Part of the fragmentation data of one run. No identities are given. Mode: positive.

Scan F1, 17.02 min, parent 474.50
99.0809	17
157.1232	50
184.0738	36
313.2749	35
337.2756	37
341.0204	41
342.0236	19
429.0933	34
430.0950	16
431.0867	14
445.1219	60
446.1217	29
447.1224	16
460.2849	22
461.2975	15
465.3456	100
466.3371	56
468.3415	38

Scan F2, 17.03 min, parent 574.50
104.1065	19
184.0744	11
499.2230	50
500.2260	14
501.2235	7
507.2494	8
520.3428	11
523.2264	18
524.2289	6
558.2952	100
559.3002	50
560.2964	26
561.3040	8
566.3239	15
567.3220	9
568.3401	31
569.3443	11
570.3550	5

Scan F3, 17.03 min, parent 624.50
355.0679	6
542.3210	4
544.3396	3
557.1616	10
558.1681	3
558.2977	12
559.2974	4
606.2986	9
607.2926	5
610.1844	10
611.1822	6
612.1807	4
614.1877	9
615.1807	3
616.1771	100
617.1791	97
618.1815	12
619.3877	3

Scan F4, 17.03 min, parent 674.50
429.0851	4
558.2902	14
582.2985	11
610.1429	8
614.1814	8
615.1957	5
616.1769	100
617.1808	46
618.1865	10
638.1599	10
654.1340	29
655.1351	9
661.1728	6
661.2866	17
662.2844	10
663.3977	7
664.4246	4
672.1511	5

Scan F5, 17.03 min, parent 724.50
184.0708	23
558.2963	100
559.2983	45
582.3030	45
611.1442	20
616.1785	67
617.1938	26
654.1299	23
655.1322	95
656.1428	35
673.1545	26
701.1430	81
701.5567	34
702.1547	21
702.5663	19
707.4333	37
708.1680	24
708.4492	30

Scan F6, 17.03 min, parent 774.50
499.2233	17
542.3300	17
558.2956	100
559.3004	24
560.2924	27
582.3088	25
616.1777	56
617.1765	28
751.4587	33
752.4594	28
755.4639	16
758.2318	44
759.2296	31
760.2289	29
763.4920	18
767.4572	57
768.4705	19
769.4420	19

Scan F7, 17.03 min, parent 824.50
499.2228	17
542.3256	12
543.3282	14
558.2953	100
559.2975	35
582.2999	28
616.1761	44
617.1833	20
638.1781	18
803.4620	12
807.5312	15
809.4951	16
815.3560	11
815.5469	12
817.4335	14
819.0835	11
821.3848	18
821.5023	17

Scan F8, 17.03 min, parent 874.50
523.2269	9
542.3199	24
543.3226	10
558.2943	100
559.2985	29
560.2935	10
582.2968	27
583.3020	13
584.2993	8
616.1750	33
617.1913	12
618.1884	8
851.5497	8
862.4402	11
862.6096	7
864.4291	7
869.5076	12
872.4111	12

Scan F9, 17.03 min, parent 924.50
499.2218	11
542.3193	20
558.2936	100
559.2969	26
560.2931	15
582.2964	37
583.2874	12
616.1727	30
903.4141	11
905.4945	14
906.2690	13
906.4261	18
911.9748	11
912.9799	11
914.0214	13
915.5076	12
915.9623	17
918.6326	12

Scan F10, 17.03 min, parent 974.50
520.3339	10
542.3190	12
558.2972	100
559.3040	26
560.2899	17
582.2997	32
583.2975	12
616.1847	26
955.3311	9
960.5665	11
961.5204	9
961.9291	9
963.4787	10
964.2923	13
966.3487	9
966.5194	11
967.5682	9
970.3146	10

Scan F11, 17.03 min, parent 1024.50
520.3414	37
542.3182	22
543.3364	13
558.3000	100
559.2992	29
560.2892	18
582.3016	32
583.2999	11
616.1849	11
1005.9624	11
1009.5352	14
1010.3641	12
1012.3610	12
1012.6342	12
1013.4166	21
1016.6794	11
1021.6077	14
1022.3428	12

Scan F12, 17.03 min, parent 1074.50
520.3485	13
542.3304	22
543.3311	17
544.3480	13
558.3007	99
559.3015	27
560.3035	15
582.2972	34
583.3101	11
1052.0751	14
1055.5806	12
1060.4539	10
1061.6588	61
1062.6648	34
1063.6718	100
1064.6844	55
1065.6663	18
1066.6779	14

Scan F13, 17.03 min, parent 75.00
53.0022	18
53.0393	7
54.0021	2
56.0511	3
58.0299	5
58.0661	3
59.0500	100
60.0490	10
60.0832	7
61.0308	10
61.0472	2
63.9978	1
65.0381	4
69.0454	14
70.0641	7
72.0464	3
72.0801	8
73.0674	2

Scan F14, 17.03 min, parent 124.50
58.0640	67
59.0477	27
59.0707	18
65.0384	24
67.0521	13
72.0810	11
73.0634	29
77.0380	11
81.0674	8
91.0527	11
93.0597	12
106.0644	9
108.0795	11
115.0521	8
118.0866	100
119.0902	14
121.0269	19
122.0951	14

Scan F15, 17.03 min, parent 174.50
59.0480	17
73.0644	25
93.0638	15
105.0675	20
107.0472	15
133.0636	20
133.0979	18
135.0434	35
135.1055	30
149.0238	81
156.0792	22
158.0943	23
158.1521	100
159.1595	15
162.1093	21
163.0377	23
163.1202	16
171.1009	16

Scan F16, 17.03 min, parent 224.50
73.0653	14
77.0389	20
91.0552	15
145.1030	13
149.0254	68
151.1082	15
159.0676	20
165.0530	16
200.2014	23
203.0644	14
205.1603	100
206.1656	14
207.0342	16
207.1660	19
217.1075	17
219.1792	20
220.1841	45
222.1136	28

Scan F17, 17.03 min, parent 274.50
57.0692	3
121.0280	4
133.0964	2
149.0220	100
150.0260	17
151.1102	2
201.0483	3
205.0842	7
223.1313	20
224.1335	4
235.1724	3
251.1981	2
256.2981	7
257.3003	2
263.1638	2
265.1438	5
270.2791	2
270.3151	3

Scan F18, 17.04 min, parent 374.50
59.0481	24
103.0735	29
149.0217	100
173.1520	19
175.1330	41
293.2097	16
321.2521	14
327.2527	19
333.1970	16
351.1884	32
352.1828	20
353.1810	16
354.2874	36
355.0678	15
365.2892	50
366.3008	27
367.1541	27
372.3120	41

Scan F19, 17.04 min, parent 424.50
112.8943	25
147.0655	23
149.0246	44
185.1169	39
328.2422	19
381.2684	19
399.2605	20
403.2461	99
404.2531	24
405.2530	32
407.2482	30
409.1584	37
409.2741	24
415.2588	24
418.2584	20
419.2274	23
421.2608	21
422.3254	100

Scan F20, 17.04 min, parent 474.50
147.0669	18
157.1231	51
184.0751	60
215.1655	24
313.2734	54
337.2764	52
341.0191	71
342.0230	18
369.1279	17
429.0925	35
445.1235	45
446.1254	20
460.2832	20
461.2957	21
465.3464	100
466.3345	63
467.3412	22
468.3433	62

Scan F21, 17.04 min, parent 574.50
104.1060	16
184.0731	10
499.2216	40
500.2245	15
501.2189	5
507.2454	7
520.3356	9
523.2225	14
524.2234	5
558.2939	100
559.2985	50
560.2964	28
561.2976	7
566.3218	15
567.3224	8
568.3382	28
569.3414	11
570.3502	6

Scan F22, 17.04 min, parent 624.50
355.0693	5
542.3156	4
544.3454	2
557.1628	9
558.2946	11
559.3018	4
606.2902	6
608.3018	2
610.1816	9
611.1867	5
612.1863	3
613.1885	2
614.1797	9
615.1816	3
616.1768	100
617.1771	61
618.1825	11
619.3844	4

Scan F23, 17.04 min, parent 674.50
313.1525	4
558.2938	12
582.2911	8
610.1474	8
614.1840	9
615.1830	4
616.1776	100
617.1830	49
618.1750	14
638.1583	6
654.1339	27
655.1370	12
656.2211	5
661.1707	5
661.2845	20
662.2841	8
663.4002	8
672.1382	6

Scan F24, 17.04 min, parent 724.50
184.0731	19
499.2243	20
558.2949	100
559.3007	32
582.2966	45
611.1538	25
616.1790	64
617.1788	31
655.1371	79
656.1406	30
701.1392	40
701.2422	18
702.1515	28
704.4156	23
707.4287	31
708.4194	25
711.4200	25
719.4701	23

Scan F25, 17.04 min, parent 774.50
558.2988	91
559.3015	25
582.2914	33
616.1761	100
617.1776	41
751.4576	31
752.4600	33
753.4566	20
758.2217	56
759.2188	32
760.0709	20
760.2128	24
762.5045	24
763.4697	29
767.4587	64
768.4664	48
769.4500	19
770.4883	25

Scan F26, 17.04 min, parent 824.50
542.3187	24
558.2946	100
559.2885	30
582.2856	30
583.2985	13
616.1752	55
617.1810	19
654.1259	17
805.4400	15
806.4254	16
808.0056	13
808.5020	20
809.4716	14
811.4921	13
812.4947	19
814.5537	12
818.5657	18
819.6189	12

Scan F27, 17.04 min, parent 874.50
499.2164	13
542.3250	32
543.3254	19
558.2980	100
559.2996	30
560.2900	20
582.3044	35
583.3129	14
616.1789	70
617.1758	18
854.5310	19
856.5449	23
858.4382	15
862.6004	23
867.4728	13
868.5323	18
869.4518	18
870.5424	14

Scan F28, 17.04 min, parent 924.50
499.2166	14
558.2968	100
559.3047	22
560.3088	10
582.2983	39
616.1765	30
617.1814	15
750.3620	9
903.2499	9
904.3994	10
906.2629	10
906.4366	14
907.4440	9
908.4365	16
909.4729	11
910.2676	19
914.0087	11
916.5072	11

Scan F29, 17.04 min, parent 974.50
520.3456	11
542.3123	14
558.3009	100
559.3024	28
560.2941	13
582.2934	38
616.1790	31
617.1920	17
953.4376	9
958.7268	13
959.4831	14
961.5350	15
962.1636	11
964.3489	11
964.5019	9
966.3756	13
966.5237	12
971.8529	14

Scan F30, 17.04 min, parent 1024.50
499.2153	11
520.3398	35
521.3405	15
542.3192	18
558.3005	100
559.2999	24
560.2973	15
582.2992	45
583.3058	16
616.1891	22
1001.5760	19
1004.2917	15
1006.0508	13
1006.5549	13
1015.7145	15
1016.7397	17
1020.4913	11
1022.5428	17

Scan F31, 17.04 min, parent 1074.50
520.3348	14
542.3203	28
544.3424	12
558.2903	100
559.3023	20
560.3021	23
582.2892	27
583.2833	10
616.1811	15
617.1711	18
1060.3867	19
1061.6364	34
1062.6603	27
1063.6652	90
1063.8608	14
1064.6847	48
1065.6777	29
1066.3951	10

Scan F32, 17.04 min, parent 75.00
51.0245	3
52.0326	3
53.0029	11
53.0384	8
57.0560	2
58.0243	2
58.0639	3
59.0500	100
60.0513	8
60.0786	8
61.0291	7
61.0403	2
63.9945	2
69.0459	24
70.0649	12
72.0449	8
72.0821	6
73.0646	3

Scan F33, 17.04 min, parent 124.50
55.0522	6
58.0641	41
59.0479	33
59.0712	10
60.0448	7
65.0380	14
72.0798	12
73.0638	21
77.0357	7
79.0509	8
91.0537	11
92.0484	8
108.0816	6
114.0915	7
118.0856	100
119.0855	22
121.0282	25
122.0680	7

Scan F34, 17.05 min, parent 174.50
77.0385	20
91.0571	18
93.0652	21
107.0477	31
115.0566	19
129.0747	20
130.0640	23
132.0859	18
133.0670	25
135.0448	73
143.0767	27
149.0254	100
152.1418	32
158.1004	26
158.1540	99
162.1138	27
163.0425	34
163.1251	18

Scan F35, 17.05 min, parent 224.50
81.0698	14
91.0533	13
93.0695	20
129.0706	17
145.1000	17
149.0235	71
159.0662	21
165.0540	20
177.0542	15
177.1261	17
200.1997	17
205.1572	100
207.0305	26
207.1649	15
214.0877	19
217.1081	15
220.1844	24
222.1111	23

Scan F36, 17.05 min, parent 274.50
57.0700	3
121.0276	4
135.0432	3
149.0226	100
150.0253	11
153.0578	2
167.0688	4
201.0469	3
205.0852	7
209.1172	2
223.1339	30
224.1358	4
235.1673	3
256.2994	6
263.1656	3
265.1445	7
266.1464	2
270.3142	4

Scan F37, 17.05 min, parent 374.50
59.0485	33
103.0742	54
129.0561	28
149.0237	100
167.0331	26
173.1516	24
175.1328	42
266.9991	25
351.1865	50
351.2631	28
354.2878	72
355.0675	85
359.2214	30
365.1614	27
365.2850	74
367.1586	39
371.1057	29
372.3197	27

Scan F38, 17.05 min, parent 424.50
112.8947	33
149.0225	27
185.1177	32
207.0332	25
221.0861	24
341.0204	29
373.1741	24
403.2471	66
404.2516	31
405.2464	25
407.2256	27
407.2700	30
408.3079	27
409.1853	32
409.2756	50
415.2068	23
421.2617	41
422.3257	100

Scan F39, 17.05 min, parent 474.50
147.0681	12
157.1241	22
184.0740	100
313.2739	37
337.2740	18
341.0213	26
429.0921	23
430.0909	10
445.1219	30
446.1238	12
447.1202	15
453.2127	12
460.2793	11
465.3419	57
466.3329	44
467.3274	15
468.3416	29
469.3476	11

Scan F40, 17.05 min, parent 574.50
104.1054	17
184.0716	7
499.2213	31
500.2246	10
501.2181	3
507.2464	6
520.3342	5
523.2209	14
524.2217	5
558.2918	100
559.2966	45
560.2939	22
561.2939	7
566.3211	15
567.3224	10
568.3366	25
569.3420	9
570.3505	6

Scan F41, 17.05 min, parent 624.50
355.0667	6
542.3157	3
544.3360	3
557.1595	11
558.1650	5
558.2930	9
559.2915	3
606.2914	8
607.2986	3
610.1836	12
611.1782	7
612.1810	7
614.1785	9
615.1821	4
616.1751	100
617.1775	56
618.1782	11
619.3785	3

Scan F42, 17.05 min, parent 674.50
429.0870	5
557.1671	5
558.3021	10
582.2973	9
610.1506	8
614.1780	8
615.1797	6
616.1773	100
617.1766	54
618.1798	16
638.1652	6
654.1304	26
655.1406	9
661.1783	7
661.2808	22
662.2841	10
663.4189	5
667.3855	4

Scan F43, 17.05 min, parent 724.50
184.0738	23
227.2008	26
558.2911	100
559.3005	43
560.2953	23
582.2980	41
583.3138	26
616.1838	59
617.1790	29
655.1429	79
656.1313	30
701.1475	44
701.5645	36
707.4532	41
708.4348	35
709.4295	28
720.4736	23
722.1263	22

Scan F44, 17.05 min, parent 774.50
499.2234	22
558.2953	100
559.2972	24
582.2906	28
616.1749	75
617.1706	30
751.4761	44
752.4692	33
753.4792	24
758.2176	40
759.2230	48
760.1921	26
762.2288	38
766.1286	29
767.4648	84
768.4556	37
769.4091	44
771.4856	20

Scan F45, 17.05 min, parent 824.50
355.0680	14
499.2273	23
542.3171	17
543.3230	14
558.2924	100
559.2913	20
582.2972	29
616.1774	71
617.1801	18
766.0184	24
776.0251	16
782.5072	14
805.3607	15
807.4912	15
808.4938	25
814.5444	20
815.4262	20
818.4026	17

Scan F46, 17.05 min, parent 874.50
499.2201	12
542.3169	34
558.2927	100
559.2936	53
560.2994	18
582.2908	38
616.1724	36
617.1718	21
853.5286	10
857.5538	10
858.5602	13
862.6204	14
863.4095	15
866.4449	11
867.5495	11
868.4907	14
870.4777	11
871.4164	10

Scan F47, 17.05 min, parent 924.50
542.3286	20
558.2982	100
559.3055	32
560.2946	16
582.2945	48
583.2979	14
616.1764	57
617.1784	21
678.3901	13
692.3726	13
906.4324	12
906.4863	11
907.5073	12
911.5776	14
913.9938	14
914.5465	16
917.4664	10
918.5428	12

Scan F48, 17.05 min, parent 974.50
520.3331	15
542.3280	22
558.2921	100
559.3029	38
560.2908	16
582.2988	38
583.3000	23
616.1810	29
954.4653	24
955.9799	16
960.4845	13
962.1834	13
963.5914	16
965.3242	13
966.2960	14
966.3681	19
967.9662	21
969.4843	13

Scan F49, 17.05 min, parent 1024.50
520.3397	15
542.3127	17
558.2936	100
559.3007	31
560.2889	12
566.3237	11
582.2947	39
583.3091	15
616.1683	20
1001.5548	18
1002.4891	12
1003.4462	12
1004.5782	12
1005.5346	17
1008.5192	11
1016.4869	13
1017.1909	11
1022.5338	12

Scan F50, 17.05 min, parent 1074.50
542.3258	18
544.3348	21
558.2946	100
559.3032	31
582.2939	43
583.2988	16
616.1721	20
939.9573	14
1052.4171	16
1052.7645	15
1059.5909	13
1061.6652	22
1062.6558	22
1063.6646	51
1063.7346	22
1064.6769	52
1065.6846	22
1071.5693	17

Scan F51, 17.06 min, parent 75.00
51.0228	3
53.0032	17
53.0396	6
55.0542	5
56.0487	2
58.0653	5
59.0498	100
60.0452	11
60.0806	5
61.0340	12
63.9971	3
65.0375	10
67.0537	3
69.0448	21
70.0647	6
72.0455	4
72.0811	6
73.0675	6

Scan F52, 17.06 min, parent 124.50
58.0657	57
59.0496	36
59.0728	21
60.0525	8
65.0388	20
72.0814	13
73.0645	30
77.0384	11
79.0537	8
81.0704	8
91.0564	15
107.0720	12
109.0114	12
118.0872	100
119.0900	13
120.0821	11
121.0296	13
122.0982	17

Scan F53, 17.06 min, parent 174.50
73.0656	22
79.0545	16
93.0695	16
105.0708	17
107.0501	18
117.0649	21
131.0873	22
133.0675	22
135.0461	46
135.1025	36
149.0232	54
150.0277	19
158.0974	17
158.1547	100
162.1178	18
163.0392	26
163.1215	18
170.0951	16

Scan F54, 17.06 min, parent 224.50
91.0531	27
93.0699	24
129.0683	19
140.9991	22
145.1020	21
149.0229	96
159.0651	24
165.0568	29
177.0538	21
177.1296	22
205.1564	100
206.1620	23
207.0317	24
207.1707	22
217.1061	23
219.1754	32
220.1834	48
222.1152	34

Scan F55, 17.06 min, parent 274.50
57.0683	3
121.0260	3
135.0440	3
149.0214	100
150.0257	10
167.0681	2
191.1455	2
201.0450	3
205.0855	5
223.1311	33
224.1357	6
235.1668	2
256.2974	11
257.2996	2
265.1398	6
266.1459	2
267.1744	3
270.2933	8

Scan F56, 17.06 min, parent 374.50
59.0496	32
103.0752	53
129.0579	22
149.0240	100
175.1325	41
192.1393	23
279.1578	20
327.2393	18
351.1934	56
352.1953	21
354.2839	46
355.0677	51
363.1216	22
365.2881	82
367.1703	41
367.2204	20
371.1074	35
372.3135	37

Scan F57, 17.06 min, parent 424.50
112.8950	41
147.0780	34
149.0226	46
185.1179	100
186.1242	32
385.2361	35
403.2489	48
405.2243	44
408.3026	34
409.1621	52
409.2920	41
410.2996	38
412.3419	42
415.2602	48
418.2565	43
419.2154	44
419.3202	35
422.3342	80

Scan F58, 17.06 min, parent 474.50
157.1232	8
184.0741	100
185.0775	8
215.1635	4
221.0865	4
313.2762	17
314.2812	4
337.2758	5
341.0190	12
342.0187	4
429.0894	7
445.1236	12
446.1229	5
460.2755	4
465.3435	18
466.3331	13
467.3316	5
468.3464	10

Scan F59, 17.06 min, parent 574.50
104.1052	18
184.0723	8
499.2203	32
500.2231	9
501.2245	4
507.2420	7
520.3349	4
523.2197	15
558.2925	100
559.2968	47
560.2937	25
561.2967	6
562.2986	4
566.3217	15
567.3184	11
568.3370	25
569.3378	10
570.3489	7

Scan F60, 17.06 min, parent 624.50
221.0836	3
355.0697	7
356.0719	3
557.1624	9
558.1660	4
558.2952	10
606.2976	8
607.2999	3
610.1833	10
611.1835	8
612.1840	4
614.1777	8
615.1809	4
616.1769	100
617.1807	63
618.1807	11
619.1848	3
619.3745	3

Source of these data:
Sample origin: Homo sapiens
Mass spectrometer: TripleTOF 5600+
Study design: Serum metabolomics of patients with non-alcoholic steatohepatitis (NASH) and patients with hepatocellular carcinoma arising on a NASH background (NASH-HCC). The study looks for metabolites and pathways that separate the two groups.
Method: SWATH positive mode
Clinical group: NASH with hepatocellular carcinoma
Material: serum
Dataset: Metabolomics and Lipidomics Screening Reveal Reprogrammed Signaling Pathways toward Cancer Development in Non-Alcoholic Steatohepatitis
